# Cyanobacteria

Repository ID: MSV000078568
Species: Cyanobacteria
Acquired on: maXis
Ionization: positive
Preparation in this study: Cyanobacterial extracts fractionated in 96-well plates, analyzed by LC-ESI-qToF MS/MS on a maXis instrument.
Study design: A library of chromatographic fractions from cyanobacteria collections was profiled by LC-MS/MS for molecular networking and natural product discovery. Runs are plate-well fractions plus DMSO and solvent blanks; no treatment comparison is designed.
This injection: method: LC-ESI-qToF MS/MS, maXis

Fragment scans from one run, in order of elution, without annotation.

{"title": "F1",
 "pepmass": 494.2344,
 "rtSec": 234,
 "mz_array": [494.229,288.923,446.768,387.739,435.285,371.358,224.045,447.786,454.268,461.746,164.103,350.896,408.248,446.057,475.183,426.380,290.928,304.151,372.724,472.272,488.671,310.924,252.071,353.151,416.203,453.251,207.011,276.196],
 "intensity_array": [100,12,11,10,10,9,9,9,8,8,8,8,8,7,7,7,7,7,7,7,7,7,7,7,7,7,7,7]}

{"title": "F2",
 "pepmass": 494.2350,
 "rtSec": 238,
 "mz_array": [135.054,173.091,393.205,446.794,397.693,432.811,361.214,440.269,473.256,119.100,319.207,340.960,406.274,491.681,424.174,335.238,452.151,113.096,270.312,429.205,278.221,294.214,318.124,408.137,438.793,459.228,288.930,371.788],
 "intensity_array": [100,95,92,90,85,85,82,82,80,79,79,79,79,79,77,75,75,72,72,72,70,70,70,70,70,70,69,69]}

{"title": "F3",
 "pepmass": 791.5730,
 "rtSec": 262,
 "mz_array": [791.563,135.005,329.090,773.553,423.751,109.102,481.178,199.025,450.324,564.307,680.635,191.105,698.741,716.563,272.998,487.288,631.062,755.372,155.028,173.128,199.146,440.272,369.367,529.431,571.201,669.540,690.555,775.553],
 "intensity_array": [100,11,10,10,10,10,9,8,8,8,8,8,8,8,8,8,8,7,7,7,7,7,7,7,7,7,7,7]}

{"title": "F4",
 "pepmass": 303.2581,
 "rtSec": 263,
 "mz_array": [285.243,211.207,229.219,286.246,111.117,95.084,212.212,137.133,109.100,283.241,265.246,172.106,285.298,133.038,138.140,183.195,101.135,123.114,247.230,261.130,173.146,209.138,97.101,190.221,131.000,151.153,129.956,193.198],
 "intensity_array": [100,56,19,16,12,11,11,10,9,9,8,7,7,6,6,6,6,6,6,6,6,6,6,6,5,5,5,5]}

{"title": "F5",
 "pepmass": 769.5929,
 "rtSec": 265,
 "mz_array": [733.560,751.569,734.570,766.549,187.147,752.579,359.272,767.543,736.573,301.215,715.544,487.296,769.583,697.540,751.741,698.543,283.231,147.129,625.490,325.298,437.376,297.224,225.166,250.192,283.208,319.244,643.506,503.407],
 "intensity_array": [100,44,34,29,21,18,17,16,16,16,16,15,15,14,13,13,13,12,12,12,12,11,11,11,11,11,11,11]}

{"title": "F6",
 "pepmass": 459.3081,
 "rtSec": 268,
 "mz_array": [456.792,456.292,426.783,426.280,417.774,457.299,426.685,427.292,347.780,456.392,195.106,418.284,204.147,447.287,121.104,377.225,413.836,411.241,202.057,145.104,296.205,337.109,408.771,175.150,325.178,389.230,408.269,451.711],
 "intensity_array": [100,68,54,42,39,39,36,35,35,33,32,30,29,29,29,29,28,27,27,26,26,25,25,24,24,24,24,24]}

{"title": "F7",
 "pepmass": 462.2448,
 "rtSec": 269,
 "mz_array": [459.297,285.244,459.803,460.312,94.975,215.053,215.018,203.068,445.734,347.675,325.178,396.253,337.120,196.022,435.285,193.135,232.929,386.091,294.127,349.243,391.163,422.965,95.087,229.218,221.085,300.843,350.985,371.719],
 "intensity_array": [100,92,53,52,31,30,29,29,29,28,28,28,27,26,26,26,26,26,25,25,25,25,24,24,23,22,22,22]}

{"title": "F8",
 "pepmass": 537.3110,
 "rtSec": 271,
 "mz_array": [537.304,534.208,502.309,237.096,328.942,467.704,410.947,341.220,534.282,431.280,215.064,377.275,534.477,243.096,441.300,535.278,513.222,158.030,521.809,163.113,283.114,466.212,192.075],
 "intensity_array": [100,7,7,6,6,6,6,6,6,6,5,5,5,5,5,5,5,5,5,5,5,5,5]}

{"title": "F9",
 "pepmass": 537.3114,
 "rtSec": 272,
 "mz_array": [537.305,535.413,535.303,332.235,431.677,436.203,489.450,459.018,483.219,410.902,144.077,365.279,452.257,463.955,522.273,292.052,481.166,464.770,471.979,213.122,361.210,418.097,437.010,507.249,534.790,243.089,426.426,159.115],
 "intensity_array": [100,6,6,4,4,4,4,3,3,3,3,3,3,3,3,3,3,3,3,3,3,3,3,3,3,2,2,2]}

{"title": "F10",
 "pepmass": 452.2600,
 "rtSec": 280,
 "mz_array": [452.255,428.180,387.779,401.306,387.156,426.778,345.117,405.167,427.129,450.297,278.212,330.992,335.044,397.295,392.163,422.260,438.254,389.277,447.243,347.264,382.238,383.223,292.209,366.737,408.257,225.082,343.131,384.280],
 "intensity_array": [100,16,13,10,7,7,7,7,7,7,7,7,7,7,6,6,6,6,6,6,6,6,6,6,6,5,5,5]}

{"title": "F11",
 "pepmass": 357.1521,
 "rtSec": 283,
 "mz_array": [357.148,313.177,315.183,331.193,308.949,351.160,355.261,248.928,334.032,248.774,279.217,321.796,300.098,355.177,332.193,135.116,220.940,315.304,334.199,337.189,157.096,279.190,344.112,276.888,314.186,355.204],
 "intensity_array": [100,9,8,6,6,6,6,5,5,5,5,5,5,5,5,5,5,5,4,4,4,4,4,4,4,3]}

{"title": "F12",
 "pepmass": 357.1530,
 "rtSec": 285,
 "mz_array": [357.149,332.194,314.185,331.199,179.946,309.033,125.098,332.263,325.142,252.922,220.937,316.900,131.085,210.995,342.029,354.284,322.085,258.282,312.097,333.185,143.884,229.085,313.193,318.688,268.917,180.983,294.321,355.293],
 "intensity_array": [100,9,8,7,6,5,5,5,5,5,5,5,4,4,4,4,4,4,4,4,4,3,3,3,3,3,3,3]}

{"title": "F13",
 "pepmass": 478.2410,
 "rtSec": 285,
 "mz_array": [405.164,429.184,392.152,411.169,430.182,423.171,476.261,453.793,428.178,215.184,293.179,351.125,434.189,410.166,401.219,393.165,139.136,353.125,424.189,369.144,402.004,256.020,339.216,174.973,235.124,355.128,406.173,387.273],
 "intensity_array": [100,73,51,49,47,46,46,45,42,41,41,40,40,39,37,36,36,34,34,34,32,32,30,29,29,29,29,28]}

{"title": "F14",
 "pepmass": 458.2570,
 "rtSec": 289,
 "mz_array": [424.226,426.222,425.226,456.254,218.058,456.290,455.250,189.165,200.050,202.045,396.268,164.070,378.217,370.241,426.295,427.226,183.019,357.148,200.074,147.044,220.060,358.993,138.096,113.127,170.042,224.202,402.284,118.070],
 "intensity_array": [100,46,33,29,20,18,16,15,13,12,11,11,10,9,9,8,8,8,7,7,7,7,6,6,6,6,6,6]}

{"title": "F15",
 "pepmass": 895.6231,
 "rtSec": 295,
 "mz_array": [357.147,835.608,837.603,645.540,791.326,513.306,822.509,161.132,425.133,449.160,739.277,137.129,235.176,735.452,853.189,867.429,278.217,572.367,790.107,843.926,690.012,835.427,551.239,837.332,874.152,149.137,411.245,815.766],
 "intensity_array": [100,93,70,69,58,55,55,52,52,52,51,49,49,49,49,49,48,48,48,47,45,45,44,44,44,43,43,43]}

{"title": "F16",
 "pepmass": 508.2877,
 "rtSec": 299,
 "mz_array": [508.281,490.266,357.150,290.860,369.143,447.154,483.163,359.295,387.147,489.213,442.154,120.069,323.176,324.712,401.024,485.080,371.155,489.279,221.944,282.107,385.111,386.694,398.919,414.861,215.126,460.204,464.170,214.916],
 "intensity_array": [100,19,11,11,10,10,10,9,9,9,9,8,8,8,8,8,8,8,8,8,8,8,8,8,8,8,8,8]}

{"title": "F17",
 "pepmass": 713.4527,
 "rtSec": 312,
 "mz_array": [713.443,357.144,238.916,402.136,214.114,633.173,430.928,604.040,365.237,372.167,556.159,334.156,359.147,425.128,452.853,625.093,200.096,699.699,538.752,602.252,552.328,615.760,465.220,257.142,633.343,635.092,675.371,684.888],
 "intensity_array": [100,10,8,7,7,7,7,7,6,6,6,6,6,6,6,6,6,6,6,6,6,6,6,5,5,5,5,5]}

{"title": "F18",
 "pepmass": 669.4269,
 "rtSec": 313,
 "mz_array": [279.170,407.212,466.333,542.727,622.762,158.967,617.475,426.524,667.442,622.251,512.848,357.153,388.963,650.159,135.997,586.925,134.098,389.222,363.080,438.858,470.864,352.254,657.848,311.873,358.149,389.179,410.805,624.839],
 "intensity_array": [100,100,95,91,91,89,89,86,84,80,79,77,77,77,75,75,73,73,71,71,71,70,70,68,66,66,66,66]}

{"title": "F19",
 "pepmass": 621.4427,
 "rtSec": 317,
 "mz_array": [448.688,443.142,274.160,277.242,255.944,520.864,547.345,143.081,306.248,484.879,618.891,247.152,524.964,117.094,336.112,456.860,417.837,248.888,371.171,504.827,532.251,298.175,268.017,514.165,377.844,387.908],
 "intensity_array": [100,80,78,78,77,77,74,72,72,72,72,71,71,68,66,66,63,61,61,58,58,57,55,55,54,54]}

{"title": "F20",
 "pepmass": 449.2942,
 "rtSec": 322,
 "mz_array": [449.288,240.092,128.066,401.219,366.089,407.075,279.144,257.231,352.153,132.990,309.110,405.163,265.122,423.161,205.121,245.989,409.081,428.186,447.266,162.841,252.881,177.122,388.150,336.211,419.176,383.151,337.152,373.168],
 "intensity_array": [100,7,7,7,7,7,7,6,6,6,6,6,6,6,6,6,6,6,6,5,5,5,5,5,5,5,4,3]}

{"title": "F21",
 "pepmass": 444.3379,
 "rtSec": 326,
 "mz_array": [427.303,315.182,428.311,444.332,401.166,165.091,233.196,234.195,321.240,365.151,316.187,442.195,156.075,209.112,145.094,189.031,242.134,147.082,228.143,156.035,277.215,121.072,218.910,119.087,217.173,392.199,401.231,108.965],
 "intensity_array": [100,55,43,22,18,17,13,13,12,12,12,12,11,11,9,9,9,9,8,8,8,8,8,7,7,7,7,7]}

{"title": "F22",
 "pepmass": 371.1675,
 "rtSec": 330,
 "mz_array": [371.163,346.215,278.728,233.117,237.184,348.651,171.920,149.034,347.213,308.938,263.030,369.133,258.282,302.889,313.878,220.943,369.321,172.798,185.028,262.988,292.920,210.002,292.195,328.198,66.054,232.926,304.992,144.919],
 "intensity_array": [100,12,8,8,8,8,8,7,7,7,6,6,6,6,6,6,6,6,6,6,6,6,6,6,5,5,5,5]}

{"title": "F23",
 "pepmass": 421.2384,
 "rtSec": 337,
 "mz_array": [419.284,321.154,365.152,239.150,411.192,353.102,419.367,149.025,412.670,197.062,386.302,392.175,360.960,397.041,146.979,339.216,358.201,385.243,399.674,331.216,397.687,295.196,277.868,419.178,221.120,288.920,317.265,321.982],
 "intensity_array": [100,72,68,65,65,64,64,61,58,55,53,53,52,52,51,50,50,50,50,49,49,48,47,47,45,45,45,45]}

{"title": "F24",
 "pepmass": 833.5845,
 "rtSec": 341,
 "mz_array": [833.575,371.163,701.452,243.949,753.535,189.171,295.086,430.908,554.274,759.568,351.239,434.198,439.265,366.965,756.537,816.618,171.065,581.108,774.567,831.446,367.243,372.167,539.112,675.024,288.922,515.331,519.130,758.432],
 "intensity_array": [100,19,11,11,11,11,10,10,10,10,9,9,9,9,9,9,9,9,9,8,8,8,8,8,8,8,8,8]}

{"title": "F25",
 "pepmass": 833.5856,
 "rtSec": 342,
 "mz_array": [833.574,774.563,417.255,773.545,191.105,372.152,642.762,507.127,584.070,145.096,629.244,719.330,815.568,423.317,449.320,562.895,615.266,831.417,313.269,830.478,300.891,321.279,765.066,421.248,560.876,619.395,739.206,231.213],
 "intensity_array": [100,6,5,5,5,5,4,4,4,4,4,4,4,4,4,4,4,4,4,4,4,4,4,3,3,3,3,3]}

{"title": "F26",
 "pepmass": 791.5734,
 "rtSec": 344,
 "mz_array": [791.562,789.418,761.910,435.247,460.191,652.881,787.513,439.171,372.169,662.516,657.980,228.101,647.204,527.794,689.233,478.241,713.328,289.135,669.391,389.186,724.216,371.159,727.336,241.123,479.382,675.221,731.323,788.524],
 "intensity_array": [100,11,10,10,10,10,10,9,9,9,9,9,9,8,8,8,8,8,8,8,8,7,7,7,7,7,7,7]}

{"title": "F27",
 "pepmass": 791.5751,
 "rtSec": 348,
 "mz_array": [226.947,371.166,561.352,647.594,314.132,522.841,164.152,296.157,752.268,560.716,635.413,297.889,566.408,337.697,651.052,312.291,613.279,649.383,711.506,329.206,447.891,627.378,762.778,788.412,789.547,281.139,419.807,624.468],
 "intensity_array": [100,96,79,77,76,73,70,70,70,67,67,66,66,64,63,61,61,61,61,60,59,59,59,59,59,57,57,57]}

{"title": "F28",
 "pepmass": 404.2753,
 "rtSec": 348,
 "mz_array": [404.271,395.260,395.764,386.256,138.090,386.766,396.773,344.706,286.687,402.365,349.228,241.114,358.217,295.138,321.215,402.196,294.693,215.082,365.160,396.274,166.089,322.225,388.261,276.153,335.022,283.264,286.185,359.230],
 "intensity_array": [100,37,35,31,23,20,20,16,15,14,14,13,12,12,12,12,12,11,11,11,11,11,11,11,11,10,10,10]}

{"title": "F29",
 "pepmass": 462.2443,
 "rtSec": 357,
 "mz_array": [278.210,207.018,462.240,279.215,383.157,460.297,209.017,208.017,365.143,315.198,81.923,128.145,239.778,298.198,459.316,301.102,399.137,435.156,458.165,222.110,280.218,402.172,416.150,145.099,433.261,118.855,216.262,153.020],
 "intensity_array": [100,31,23,13,11,11,10,9,9,8,8,8,7,7,7,7,7,7,6,6,6,6,6,6,6,6,6,6]}

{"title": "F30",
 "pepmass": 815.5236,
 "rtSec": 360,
 "mz_array": [815.513,372.160,242.928,174.035,469.333,408.370,701.090,547.313,697.539,764.308,158.962,226.949,371.151,654.902,806.416,565.268,740.436,753.946,207.015,371.178,401.228,462.235,465.255,284.244,536.787,755.712,269.145,475.127],
 "intensity_array": [100,12,9,9,9,8,8,8,8,8,7,7,7,7,7,7,7,7,7,7,7,7,7,7,7,7,7,7]}

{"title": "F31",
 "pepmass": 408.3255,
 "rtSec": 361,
 "mz_array": [408.321,371.162,406.273,406.180,401.152,344.300,385.162,390.346,314.983,230.899,371.903,156.038,181.055,186.079,406.213,144.063,387.771,273.126,155.063,365.081,373.089,229.242,315.881,375.226,383.173,402.173,405.263,168.076],
 "intensity_array": [100,19,6,6,6,5,5,5,4,4,4,4,4,4,4,4,4,4,4,4,4,4,4,4,4,4,4,3]}

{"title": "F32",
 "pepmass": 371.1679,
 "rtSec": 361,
 "mz_array": [371.164,327.202,328.207,310.311,329.141,185.099,287.106,284.254,258.289,244.018,261.101,295.166,236.906,345.208,197.910,354.322,185.026,159.010,203.015],
 "intensity_array": [100,15,14,14,11,10,10,10,8,8,7,7,7,7,7,7,6,6,5]}

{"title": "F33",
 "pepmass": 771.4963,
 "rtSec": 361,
 "mz_array": [771.486,226.954,697.559,503.885,662.496,257.781,139.098,452.202,485.264,716.559,700.311,132.999,554.116,121.104,149.074,153.099,751.380,752.581,769.570,211.111,225.160,644.504,717.576,133.103,253.194,709.895,187.147,279.177],
 "intensity_array": [100,15,13,11,11,10,10,10,9,9,9,9,9,9,9,9,9,9,9,8,8,8,8,8,8,8,8,8]}

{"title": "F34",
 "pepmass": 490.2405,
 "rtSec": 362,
 "mz_array": [490.234,383.156,442.196,366.146,419.184,401.170,313.275,420.183,437.207,424.180,429.183,365.146,239.238,406.168,366.171,194.087,314.263,295.189,120.049,311.798,95.089,384.166,326.122,460.206,276.997,426.807,401.358,257.246],
 "intensity_array": [100,7,6,5,4,4,4,3,3,3,3,2,2,2,2,2,2,2,2,2,2,2,2,2,2,2,2,2]}

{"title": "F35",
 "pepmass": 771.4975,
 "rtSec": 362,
 "mz_array": [769.576,335.237,715.536,109.102,581.192,697.689,706.584,419.192,201.099,705.146,149.129,159.123,212.179,299.195,706.171,768.415,562.323,220.937,341.235,752.556,769.160,233.163,276.825,366.146,671.879,698.546,736.320,464.233],
 "intensity_array": [100,48,45,42,42,38,38,37,36,36,34,34,34,34,34,34,34,33,33,33,31,31,31,29,29,29,29,29]}

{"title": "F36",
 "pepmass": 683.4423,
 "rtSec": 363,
 "mz_array": [683.434,681.382,475.660,408.315,650.808,551.318,230.035,485.272,259.114,357.144,425.267,297.226,488.183,569.295,657.623,266.868,337.229,182.915,233.071,520.327,618.830,679.389,345.160,378.853,553.918,657.133,671.921,681.434],
 "intensity_array": [100,11,9,9,7,7,7,7,7,7,7,7,6,6,6,6,6,6,6,6,6,6,6,6,6,6,6,6]}

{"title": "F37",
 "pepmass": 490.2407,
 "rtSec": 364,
 "mz_array": [490.234,401.166,442.192,383.159,385.157,425.187,365.143,313.269,288.923,419.172,443.191,406.168,331.292,361.217,379.275,339.227,162.915,446.187,418.145,413.285,475.312,210.129,293.049,488.380,289.934,421.211,356.866,328.116],
 "intensity_array": [100,5,4,3,3,3,3,2,2,2,2,2,2,2,2,2,2,2,2,1,1,1,1,1,1,1,1,1]}

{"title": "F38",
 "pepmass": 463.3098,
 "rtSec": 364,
 "mz_array": [463.303,278.210,209.019,279.212,207.019,425.263,405.054,337.167,119.964,215.091,199.958,377.193,419.181,171.061,188.061,210.017,221.085,322.153,341.201,405.687,439.533,161.071,402.188,170.093,261.783,179.028,208.020,383.156],
 "intensity_array": [100,42,17,12,11,9,8,7,7,7,6,6,6,6,6,6,6,6,6,6,6,6,6,6,6,6,6,6]}

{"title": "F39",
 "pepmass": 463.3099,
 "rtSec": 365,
 "mz_array": [463.304,278.210,207.018,461.283,215.084,209.018,262.150,199.098,380.862,256.966,438.212,127.041,156.078,311.272,209.046,460.788,365.149,402.216,383.164,402.161,430.259,456.017,187.925,422.138,132.983,187.056,280.208,419.244],
 "intensity_array": [100,21,12,9,8,7,7,7,7,6,6,6,6,5,5,5,5,5,5,5,5,5,5,5,5,5,5,5]}

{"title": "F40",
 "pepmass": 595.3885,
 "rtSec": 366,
 "mz_array": [509.275,575.722,457.705,593.867,526.367,593.363,584.925,559.792,264.225,551.093,562.342,565.323,386.893,549.072,281.192,529.806,455.227,434.861,492.350,254.135,335.124,337.971,566.118,593.314,135.058,216.142,287.311,340.676],
 "intensity_array": [100,79,75,70,67,66,64,62,61,61,60,60,59,59,58,56,55,54,54,53,53,53,53,53,51,51,51,51]}

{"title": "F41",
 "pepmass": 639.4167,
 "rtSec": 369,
 "mz_array": [639.408,452.531,637.466,296.202,503.852,583.430,637.287,224.038,635.899,573.638,636.376,637.355,356.911,413.155,171.047,636.458,225.158,103.039,383.199,574.324,348.172,411.394,574.243,597.762,234.099,553.909,585.623,598.254],
 "intensity_array": [100,3,3,2,2,2,2,2,2,2,2,2,2,2,2,2,2,2,2,2,2,2,2,2,2,2,2,2]}

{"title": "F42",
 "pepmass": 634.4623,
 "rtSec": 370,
 "mz_array": [363.155,200.964,455.346,524.648,293.179,227.125,158.964,247.205,321.157,273.224,527.245,177.117,631.466,242.122,340.213,580.320,125.098,202.912,220.130,521.781,133.063,165.091,330.156,552.065,617.445,361.898,498.791,353.188],
 "intensity_array": [100,87,76,76,73,69,67,66,66,64,64,63,63,61,61,61,60,60,60,60,59,59,59,57,57,56,56,54]}

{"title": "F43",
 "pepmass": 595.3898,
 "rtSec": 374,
 "mz_array": [595.382,200.102,186.086,270.989,569.841,293.206,193.116,353.094,140.086,163.078,230.113,331.151,363.186,285.237,376.846,155.075,463.304,199.092,243.118,578.179,592.380,142.064,263.162,131.051,380.819,437.467,156.073,337.160],
 "intensity_array": [100,4,4,4,4,3,3,3,3,3,3,3,3,3,3,3,3,3,3,3,3,3,3,3,3,3,3,3]}

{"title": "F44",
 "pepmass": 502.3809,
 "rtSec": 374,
 "mz_array": [485.345,360.203,486.353,221.147,291.228,359.207,434.243,354.191,447.714,193.055,435.231,356.141,242.128,448.300,383.161,121.069,311.268,315.177,317.176,344.174,421.881,259.109,474.224,175.110,180.071,215.012,255.899,457.152],
 "intensity_array": [100,45,44,42,42,41,39,34,34,33,33,31,29,29,29,28,28,28,28,28,28,27,27,26,26,26,26,26]}

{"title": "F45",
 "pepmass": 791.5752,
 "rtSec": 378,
 "mz_array": [791.564,784.433,467.557,101.065,386.251,776.562,789.552,411.204,247.048,158.964,554.321,285.247,313.128,550.808,656.245,789.423,233.153,303.211,746.364,397.259,600.558,372.221,377.754,404.766,581.379,628.425,789.032,200.958],
 "intensity_array": [100,2,1,1,1,1,1,1,1,1,1,1,1,1,1,1,1,1,1,1,1,1,1,1,1,1,1,1]}

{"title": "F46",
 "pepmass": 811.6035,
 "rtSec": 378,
 "mz_array": [793.576,757.567,794.587,775.572,337.242,661.516,697.539,643.511,662.522,739.549,161.134,337.068,759.559,715.544,809.491,57.934,679.529,625.502,776.588,242.937,257.193,203.142,344.310,444.373,155.103,795.583,256.211,299.204],
 "intensity_array": [100,49,25,24,21,21,20,20,17,17,16,15,15,14,14,14,14,13,13,12,12,12,12,12,12,12,11,11]}

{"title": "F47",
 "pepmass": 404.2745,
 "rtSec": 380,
 "mz_array": [404.269,395.262,395.764,296.674,219.111,219.136,341.242,268.956,396.267,402.272,210.126,283.043,179.111,319.167,334.738,363.102,365.145,266.176,402.200,185.083,247.001,341.363,355.758,374.270,397.259,244.030,393.201,395.148],
 "intensity_array": [100,13,9,9,8,8,7,7,7,7,7,7,7,7,7,7,6,6,6,6,6,6,6,6,6,6,6,6]}

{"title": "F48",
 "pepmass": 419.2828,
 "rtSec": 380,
 "mz_array": [419.277,293.138,386.265,258.173,329.679,148.079,171.066,237.782,136.069,377.402,396.232,388.194,389.217,394.353,334.177,288.925,392.936,116.006,403.210,140.956,180.098,120.079,281.125,303.184,319.175,155.072,164.088,205.893],
 "intensity_array": [100,8,7,7,5,5,5,5,5,5,5,5,5,5,5,4,4,4,4,4,4,4,4,4,4,4,4,4]}

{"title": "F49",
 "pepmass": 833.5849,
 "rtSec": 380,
 "mz_array": [833.574,831.565,775.553,773.565,333.138,713.344,183.028,417.263,818.051,765.677,450.911,513.235,655.430,256.316,395.215,527.304,149.098,673.562,363.941,604.211,641.804,109.069,351.272,371.250,379.198,625.500,728.479,774.548],
 "intensity_array": [100,12,11,11,10,10,9,8,8,7,7,7,7,7,7,7,6,6,6,6,6,6,6,6,6,6,6,6]}

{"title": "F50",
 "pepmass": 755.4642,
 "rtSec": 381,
 "mz_array": [755.456,285.237,177.165,492.307,143.083,229.001,367.068,272.173,753.459,226.955,420.782,512.316,333.222,167.970,239.101,492.907,753.148,710.451,275.132,453.175,575.389,577.366,583.305,665.253,751.506,554.949,455.796,505.390],
 "intensity_array": [100,11,9,8,8,8,8,8,7,7,7,7,7,7,7,7,7,6,6,6,6,6,6,6,6,6,6,6]}

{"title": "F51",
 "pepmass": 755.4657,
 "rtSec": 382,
 "mz_array": [755.456,593.426,753.419,685.529,679.125,679.613,548.821,485.790,651.113,516.413,623.417,753.530,576.449,673.387,696.476,263.214,298.924,328.217,726.424,561.305,751.533,594.314,174.024,488.904,617.361,691.962,695.410,753.339],
 "intensity_array": [100,6,4,4,3,3,3,3,3,3,3,3,3,3,3,3,3,3,3,3,3,3,2,2,2,2,2,2]}
